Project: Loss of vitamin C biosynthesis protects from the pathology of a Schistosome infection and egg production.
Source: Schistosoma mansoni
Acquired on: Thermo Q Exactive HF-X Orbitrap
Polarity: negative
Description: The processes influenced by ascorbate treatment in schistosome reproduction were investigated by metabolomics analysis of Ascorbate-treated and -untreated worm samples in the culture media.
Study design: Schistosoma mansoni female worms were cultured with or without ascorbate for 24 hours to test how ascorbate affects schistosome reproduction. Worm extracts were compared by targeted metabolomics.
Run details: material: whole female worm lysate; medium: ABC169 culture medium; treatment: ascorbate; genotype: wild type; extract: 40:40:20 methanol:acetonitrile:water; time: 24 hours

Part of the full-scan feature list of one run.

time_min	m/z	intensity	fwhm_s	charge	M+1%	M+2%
1.47	162.020	3.4e5	18	-	-	-
1.47	116.035	3.1e5	51	-	-	-
1.47	101.080	2.1e5	74	-	-	-
1.47	308.116	2.0e5	20	-	-	-
1.47	240.059	1.9e5	16	-	-	-
1.47	164.035	1.8e5	8	-	-	-
1.49	201.026	2.8e5	9	-	-	-
1.49	71.014	2.2e5	22	-	-	-
1.49	213.077	1.9e5	5	-	-	-
1.49	335.190	1.3e5	11	-	-	-
1.50	89.024	1.5e6	28	-	-	-
1.50	283.274	3.7e5	10	-	-	-
1.50	217.003	2.8e5	18	-	-	-
1.50	135.003	1.9e5	16	-	-	-
1.50	99.011	1.7e5	11	-	-	-
1.52	138.020	3.1e5	26	-	-	-
1.52	135.034	1.9e5	23	-	-	-
1.52	119.059	1.2e5	19	-	-	-
1.52	120.035	1.2e5	6	-	-	-
1.52	77.833	9.7e4	7	-	-	-
1.54	255.307	1.1e6	10	-	-	-
1.54	239.033	1.0e6	52	-	-	-
1.54	465.304	1.6e5	9	-	-	-
1.54	135.056	1.6e5	25	-	-	-
1.54	218.082	1.4e5	9	-	-	-
1.54	201.150	1.2e5	10	-	-	-
1.56	156.991	1.8e6	79	-	-	-
1.56	133.006	5.8e5	27	-	-	-
1.56	256.233	3.2e5	10	-	-	-
1.56	229.135	2.7e5	19	-	-	-
1.56	105.960	1.5e5	15	-	-	-
1.56	119.011	1.3e5	22	-	-	-
1.56	130.051	1.3e5	7	-	-	-
1.58	255.227	1.2e6	13	-	-	-
1.58	197.049	1.3e5	11	-	-	-
1.58	224.028	1.2e5	9	-	-	-
1.60	179.056	2.5e5	17	-	-	-
1.60	199.061	1.5e5	13	-	-	-
1.64	135.042	5.2e5	15	-	-	-
1.64	255.205	1.5e5	10	-	-	-
